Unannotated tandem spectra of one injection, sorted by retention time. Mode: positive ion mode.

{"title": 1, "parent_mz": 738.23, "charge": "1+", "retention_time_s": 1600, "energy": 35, "mzs": [207.09, 208.13, 238.24, 277.19, 316.31, 332.90, 333.81, 351.03, 352.16, 355.39, 356.17, 367.16, 368.40, 369.14, 370.10, 385.08, 386.14, 403.80, 404.48, 421.04, 422.16, 475.45, 511.91, 530.00, 539.81, 548.01, 565.06, 566.24, 574.90, 576.02, 583.56, 584.22, 666.17, 681.46, 702.12, 719.88], "intensities": [100.0, 64.3, 6.8, 6.6, 10.2, 11.1, 10.1, 47.4, 36.2, 8.2, 14.2, 11.0, 23.1, 92.1, 94.8, 10.1, 8.4, 26.9, 11.9, 17.5, 19.3, 9.2, 6.9, 7.5, 10.4, 16.5, 29.5, 55.5, 12.5, 38.0, 14.0, 38.2, 7.6, 11.2, 22.1, 39.4]}

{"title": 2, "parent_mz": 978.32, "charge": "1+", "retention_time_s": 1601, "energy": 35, "mzs": [281.30, 369.20, 436.18, 463.27, 489.45, 507.03, 537.13, 621.35, 626.51, 652.97, 654.12, 662.68, 669.23, 676.22, 689.39, 723.76, 736.91, 762.36, 780.04, 782.14, 814.49, 815.41, 816.52, 819.06, 830.70, 848.53, 895.66, 913.51, 923.13, 941.96, 946.12, 960.11], "intensities": [7.3, 9.4, 15.1, 15.8, 10.7, 35.2, 13.8, 25.5, 23.5, 15.3, 33.1, 10.4, 15.2, 18.5, 10.4, 16.4, 4.5, 7.1, 5.8, 26.7, 26.7, 33.9, 17.2, 16.0, 7.8, 13.4, 4.8, 10.5, 5.8, 6.9, 9.5, 100.0]}

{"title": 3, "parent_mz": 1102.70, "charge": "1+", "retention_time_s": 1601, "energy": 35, "mzs": [339.23, 485.25, 486.27, 487.28, 504.28, 598.39, 607.21, 608.35, 647.24, 648.30, 665.28, 666.32, 891.39, 892.45, 970.41, 971.54, 1043.56, 1044.49, 1083.74, 1084.72], "intensities": [4.4, 23.7, 18.2, 4.5, 5.2, 4.3, 10.9, 6.2, 33.8, 19.2, 100.0, 75.6, 7.8, 13.0, 4.0, 4.9, 8.9, 13.5, 22.2, 29.0]}

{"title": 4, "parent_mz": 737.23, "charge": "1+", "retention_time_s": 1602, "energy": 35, "mzs": [207.19, 277.10, 315.22, 333.12, 351.11, 355.18, 367.18, 369.07, 385.13, 403.09, 421.05, 439.25, 521.08, 539.18, 547.25, 565.22, 574.98, 583.21, 701.31, 719.29], "intensities": [63.7, 6.7, 7.7, 5.3, 34.5, 14.6, 4.6, 100.0, 18.0, 14.4, 16.0, 6.6, 4.6, 5.9, 8.9, 24.4, 22.1, 18.7, 11.1, 5.6]}

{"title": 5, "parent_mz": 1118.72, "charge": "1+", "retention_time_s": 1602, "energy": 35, "mzs": [648.55, 794.14, 908.28, 937.59, 938.42, 1020.70, 1034.54, 1062.19, 1087.00, 1103.50], "intensities": [20.4, 9.5, 21.3, 51.7, 37.2, 35.2, 42.1, 100.0, 26.4, 26.4]}

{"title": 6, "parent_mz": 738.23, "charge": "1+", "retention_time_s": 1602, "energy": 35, "mzs": [207.06, 208.17, 226.12, 278.25, 315.09, 334.11, 351.11, 352.11, 355.02, 356.26, 367.36, 368.37, 369.20, 370.15, 385.12, 386.19, 403.00, 403.98, 421.05, 422.19, 438.99, 494.53, 499.49, 530.10, 539.57, 548.33, 558.01, 565.12, 566.13, 575.10, 576.14, 584.03, 594.29, 681.33, 702.12, 720.20], "intensities": [100.0, 25.1, 10.7, 8.5, 7.8, 9.9, 42.0, 22.0, 11.1, 10.4, 9.8, 15.1, 87.7, 53.0, 10.3, 9.8, 15.0, 15.7, 5.7, 24.5, 9.0, 5.7, 6.0, 6.5, 8.7, 19.5, 11.2, 27.2, 28.4, 13.3, 36.6, 38.1, 5.9, 6.3, 22.5, 31.1]}

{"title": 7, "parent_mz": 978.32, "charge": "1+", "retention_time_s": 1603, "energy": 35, "mzs": [308.11, 347.16, 397.23, 489.12, 498.35, 506.96, 609.00, 643.51, 651.36, 708.26, 736.73, 790.87, 793.48, 800.27, 815.39, 816.27, 841.36, 854.46, 871.73, 885.49, 901.29, 913.48, 919.62, 959.67, 960.90], "intensities": [9.9, 4.3, 11.1, 9.2, 5.6, 24.6, 18.3, 24.7, 16.5, 13.9, 15.9, 8.7, 5.4, 19.9, 14.3, 46.7, 16.9, 8.7, 6.3, 14.1, 27.7, 7.8, 19.6, 100.0, 42.7]}

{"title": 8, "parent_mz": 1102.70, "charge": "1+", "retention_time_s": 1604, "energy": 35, "mzs": [339.32, 372.24, 485.26, 486.26, 504.32, 607.24, 647.36, 648.34, 665.25, 666.43, 834.38, 873.42, 891.33, 892.46, 893.45, 970.44, 971.47, 1043.32, 1044.53, 1083.42, 1084.07, 1084.70], "intensities": [5.1, 4.5, 30.6, 19.5, 6.5, 9.0, 30.0, 16.1, 100.0, 59.0, 4.8, 4.9, 7.4, 14.8, 4.6, 7.1, 7.1, 7.6, 16.2, 15.5, 12.6, 34.2]}

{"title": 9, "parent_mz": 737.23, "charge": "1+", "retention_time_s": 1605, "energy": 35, "mzs": [207.14, 277.06, 315.03, 333.10, 351.10, 355.15, 367.11, 369.09, 385.15, 403.13, 421.01, 439.17, 529.14, 539.12, 547.04, 557.11, 565.09, 574.44, 575.17, 583.23, 701.21, 719.12], "intensities": [74.1, 7.6, 9.1, 6.4, 34.2, 20.9, 4.3, 100.0, 28.5, 17.2, 18.4, 6.3, 4.9, 4.9, 19.5, 4.0, 27.2, 6.5, 17.8, 17.2, 14.2, 11.9]}

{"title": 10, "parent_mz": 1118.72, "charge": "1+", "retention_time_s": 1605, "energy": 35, "mzs": [545.86, 568.15, 706.08, 827.29, 894.57, 926.73, 938.35, 952.51, 1002.64, 1019.89, 1049.16], "intensities": [23.1, 38.0, 57.8, 9.4, 38.4, 27.6, 100.0, 45.7, 41.9, 12.7, 29.4]}

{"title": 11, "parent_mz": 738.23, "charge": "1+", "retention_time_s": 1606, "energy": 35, "mzs": [207.18, 208.19, 232.31, 277.15, 315.25, 316.31, 349.82, 351.49, 352.26, 355.15, 356.19, 367.28, 368.47, 369.13, 370.17, 385.27, 386.21, 403.23, 404.07, 421.05, 422.25, 439.95, 492.31, 530.17, 547.75, 559.21, 565.10, 566.14, 576.08, 584.12, 642.83, 681.40, 684.18, 701.94, 719.58, 723.91], "intensities": [76.2, 44.6, 7.5, 7.3, 6.9, 6.7, 7.4, 27.9, 43.0, 17.5, 6.6, 6.6, 16.9, 100.0, 74.4, 12.1, 9.8, 7.7, 10.5, 13.5, 9.6, 10.7, 5.9, 14.9, 13.0, 5.7, 15.4, 32.5, 39.6, 31.5, 6.6, 20.5, 13.0, 13.3, 28.4, 12.2]}

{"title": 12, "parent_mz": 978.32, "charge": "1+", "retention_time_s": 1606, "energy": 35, "mzs": [289.90, 362.30, 419.16, 455.52, 499.67, 550.12, 606.31, 651.56, 657.39, 668.56, 669.26, 681.84, 706.69, 716.20, 717.05, 720.56, 797.30, 798.74, 812.38, 815.29, 816.30, 831.73, 849.18, 880.62, 919.60, 920.33, 923.64, 949.73, 959.53], "intensities": [9.0, 24.8, 8.3, 14.9, 13.8, 10.6, 23.2, 5.8, 6.4, 12.2, 49.9, 43.6, 27.2, 20.5, 24.7, 12.6, 100.0, 22.8, 49.9, 78.3, 35.4, 44.3, 78.2, 21.8, 10.0, 34.8, 21.7, 22.0, 24.2]}

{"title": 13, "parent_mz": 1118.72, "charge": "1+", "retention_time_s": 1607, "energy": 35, "mzs": [641.46, 793.94, 808.98, 894.28, 938.75, 944.37, 989.30, 1086.68, 1100.51], "intensities": [10.1, 43.8, 22.0, 100.0, 32.8, 46.0, 38.6, 64.3, 11.6]}

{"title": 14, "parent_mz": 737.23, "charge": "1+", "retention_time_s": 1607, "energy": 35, "mzs": [207.20, 277.06, 315.12, 333.06, 341.24, 351.19, 355.30, 367.24, 368.53, 369.16, 385.13, 403.18, 421.25, 439.08, 494.69, 498.98, 529.03, 539.15, 546.90, 557.36, 565.11, 565.99, 574.76, 575.37, 583.29, 592.47, 595.33, 664.94, 680.01, 680.84, 700.56, 701.24, 715.52, 719.03], "intensities": [100.0, 5.0, 7.4, 4.5, 4.6, 60.4, 12.8, 4.2, 17.3, 98.5, 26.0, 13.7, 22.5, 9.6, 4.7, 7.1, 8.3, 5.7, 24.8, 4.5, 41.9, 5.6, 21.7, 10.1, 22.1, 4.7, 4.3, 9.5, 15.8, 4.4, 4.1, 7.7, 5.8, 29.7]}

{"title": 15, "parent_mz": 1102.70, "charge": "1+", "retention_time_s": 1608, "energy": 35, "mzs": [339.14, 485.27, 486.24, 598.29, 607.32, 632.36, 647.28, 648.31, 665.27, 666.31, 891.42, 892.37, 893.51, 971.39, 988.50, 1043.58, 1044.43, 1083.56, 1084.57], "intensities": [7.7, 17.9, 16.3, 4.7, 9.0, 4.8, 32.4, 10.1, 100.0, 53.7, 6.7, 9.9, 5.3, 6.8, 4.4, 10.6, 9.4, 20.5, 30.3]}

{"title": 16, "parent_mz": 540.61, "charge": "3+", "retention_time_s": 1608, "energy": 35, "mzs": [254.50, 257.36, 262.16, 285.35, 339.40, 378.43, 379.37, 472.97, 494.73, 497.88, 512.34, 517.09, 522.32, 524.19, 525.78, 679.23, 736.40], "intensities": [8.3, 33.1, 23.2, 18.6, 35.9, 53.5, 20.9, 13.5, 17.7, 17.9, 8.9, 39.1, 100.0, 8.8, 10.1, 39.8, 44.9]}

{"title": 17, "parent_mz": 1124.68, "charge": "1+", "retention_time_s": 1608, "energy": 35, "mzs": [995.60, 1038.68, 1065.63, 1066.64, 1105.64, 1106.62], "intensities": [6.9, 4.2, 46.7, 100.0, 10.4, 25.7]}

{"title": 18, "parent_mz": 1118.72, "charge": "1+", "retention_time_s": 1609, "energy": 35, "mzs": [681.79, 715.33, 721.29, 794.71, 809.57, 816.65, 838.05, 894.37, 956.27, 969.31, 1007.58, 1083.92], "intensities": [17.9, 19.3, 33.4, 74.8, 35.8, 59.0, 91.4, 100.0, 84.2, 47.7, 42.7, 28.6]}

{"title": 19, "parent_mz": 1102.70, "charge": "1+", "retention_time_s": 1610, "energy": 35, "mzs": [339.27, 485.32, 486.28, 487.16, 504.34, 607.42, 608.33, 647.29, 648.36, 665.34, 666.30, 874.04, 875.70, 891.41, 892.41, 893.33, 971.60, 989.49, 1043.37, 1044.45, 1074.55, 1083.76, 1084.64], "intensities": [6.0, 27.7, 22.7, 5.9, 7.2, 15.1, 11.7, 33.2, 25.3, 100.0, 81.3, 4.8, 5.8, 6.4, 10.9, 7.8, 8.8, 6.9, 9.8, 22.7, 5.2, 23.3, 51.7]}

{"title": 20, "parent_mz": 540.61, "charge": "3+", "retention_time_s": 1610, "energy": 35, "mzs": [191.23, 221.14, 292.34, 327.12, 359.14, 378.14, 415.33, 423.26, 469.21, 475.53, 482.07, 518.91, 522.08, 522.84, 626.07, 672.03, 784.82, 801.71, 939.50], "intensities": [33.1, 31.0, 60.2, 38.8, 76.9, 84.7, 26.1, 18.4, 46.8, 66.9, 52.2, 60.4, 91.7, 22.4, 49.0, 84.6, 74.2, 38.1, 100.0]}

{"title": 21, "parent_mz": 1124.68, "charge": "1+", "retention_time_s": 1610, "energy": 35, "mzs": [994.60, 995.63, 1065.65, 1066.65, 1105.74, 1106.69], "intensities": [4.4, 5.3, 40.3, 100.0, 9.9, 23.2]}

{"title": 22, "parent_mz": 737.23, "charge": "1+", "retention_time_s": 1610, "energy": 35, "mzs": [207.14, 219.21, 297.12, 315.17, 333.08, 351.12, 355.13, 369.05, 372.62, 375.09, 385.08, 403.16, 421.16, 480.94, 495.22, 505.29, 521.20, 538.66, 547.24, 557.15, 565.25, 574.03, 575.03, 583.33, 608.43, 637.32, 666.94, 680.41, 683.10, 690.84, 701.10, 702.49, 705.29, 714.39, 718.97, 723.58], "intensities": [95.1, 8.6, 5.3, 20.1, 10.9, 42.0, 15.3, 100.0, 4.9, 5.6, 26.6, 20.1, 6.8, 5.8, 5.6, 6.5, 8.4, 8.5, 9.0, 12.8, 32.5, 5.1, 22.9, 17.9, 6.0, 4.9, 8.4, 16.6, 5.6, 24.6, 13.4, 4.9, 5.7, 7.9, 28.6, 7.3]}

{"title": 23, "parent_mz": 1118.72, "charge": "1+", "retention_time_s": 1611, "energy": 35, "mzs": [894.36, 956.41, 1006.76, 1100.78], "intensities": [47.5, 54.0, 25.0, 100.0]}

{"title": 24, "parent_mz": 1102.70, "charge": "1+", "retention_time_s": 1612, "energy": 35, "mzs": [339.23, 485.31, 486.28, 607.38, 608.44, 647.26, 648.40, 665.28, 666.28, 891.55, 892.39, 893.40, 970.44, 1043.38, 1044.40, 1083.60, 1084.67], "intensities": [6.6, 18.5, 15.6, 10.6, 6.2, 29.7, 12.1, 100.0, 39.6, 6.9, 8.0, 4.9, 4.9, 8.9, 11.6, 18.8, 28.7]}

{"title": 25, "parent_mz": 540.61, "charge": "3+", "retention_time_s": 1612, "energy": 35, "mzs": [205.04, 309.97, 347.80, 376.30, 377.50, 422.94, 442.15, 445.22, 456.65, 477.04, 484.89, 497.32, 504.14, 510.00, 513.11, 522.10, 522.88, 523.52, 556.68, 579.57, 583.16, 736.20, 808.44], "intensities": [31.3, 24.2, 25.6, 46.8, 16.3, 48.4, 13.4, 35.1, 31.5, 29.6, 48.8, 100.0, 62.0, 21.8, 19.6, 86.1, 23.2, 43.3, 59.2, 15.1, 19.0, 36.9, 13.3]}

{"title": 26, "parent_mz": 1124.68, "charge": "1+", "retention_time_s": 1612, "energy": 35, "mzs": [994.58, 995.58, 1038.70, 1065.64, 1066.63, 1105.72, 1106.67], "intensities": [7.7, 6.3, 4.9, 65.2, 100.0, 16.5, 25.5]}

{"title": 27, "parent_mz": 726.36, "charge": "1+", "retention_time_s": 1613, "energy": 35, "mzs": [321.39, 331.33, 359.39, 372.99, 413.20, 464.16, 470.00, 546.69, 561.00, 563.52, 570.10, 584.94, 606.19, 609.16, 614.15, 622.39, 627.39, 628.70, 651.95, 665.93, 667.30, 677.59, 693.90, 707.85, 708.49, 709.12, 726.76], "intensities": [17.0, 19.9, 15.7, 12.0, 21.2, 50.5, 17.8, 29.9, 26.7, 20.6, 17.7, 19.1, 35.7, 26.0, 51.0, 42.8, 72.8, 24.0, 47.8, 7.6, 12.2, 17.2, 29.2, 18.4, 100.0, 8.3, 9.1]}

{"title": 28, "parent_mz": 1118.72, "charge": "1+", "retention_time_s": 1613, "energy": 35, "mzs": [879.94, 892.68, 894.59, 938.47, 1060.25, 1066.91], "intensities": [64.1, 20.3, 29.9, 13.0, 100.0, 46.7]}

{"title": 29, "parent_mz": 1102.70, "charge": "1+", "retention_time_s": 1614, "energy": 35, "mzs": [339.32, 357.47, 391.21, 485.33, 486.29, 487.39, 504.38, 514.21, 598.32, 599.28, 607.32, 608.36, 647.36, 648.30, 665.25, 666.29, 874.41, 876.29, 891.26, 892.41, 893.41, 970.69, 989.40, 1043.40, 1044.47, 1053.37, 1083.66, 1084.63], "intensities": [9.1, 5.1, 6.8, 27.7, 17.6, 4.7, 7.2, 6.2, 5.3, 4.1, 8.2, 11.5, 31.2, 35.1, 100.0, 91.1, 5.1, 4.0, 6.4, 19.3, 11.1, 4.3, 12.1, 5.0, 24.6, 6.1, 12.2, 57.8]}

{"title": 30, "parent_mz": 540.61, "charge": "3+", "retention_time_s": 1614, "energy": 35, "mzs": [236.21, 258.04, 266.09, 294.26, 310.09, 311.47, 377.95, 398.99, 409.27, 479.82, 480.67, 491.05, 495.51, 496.80, 512.36, 523.28, 598.73, 609.59, 612.05, 624.11, 679.88, 736.45], "intensities": [37.6, 12.0, 13.5, 31.8, 22.4, 15.1, 17.4, 24.2, 24.7, 9.9, 26.3, 20.2, 12.9, 100.0, 17.8, 40.8, 20.5, 20.6, 17.3, 42.3, 18.3, 26.4]}

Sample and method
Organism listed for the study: Brassica oleracea var. capitata
Instrument: LTQ-FT (Thermo Fisher Scientific)
Run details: tissue: leaf; treatment: 0t compost; cultivar: YR Seisyun
Study: Effect of compost for cabbage metabolites
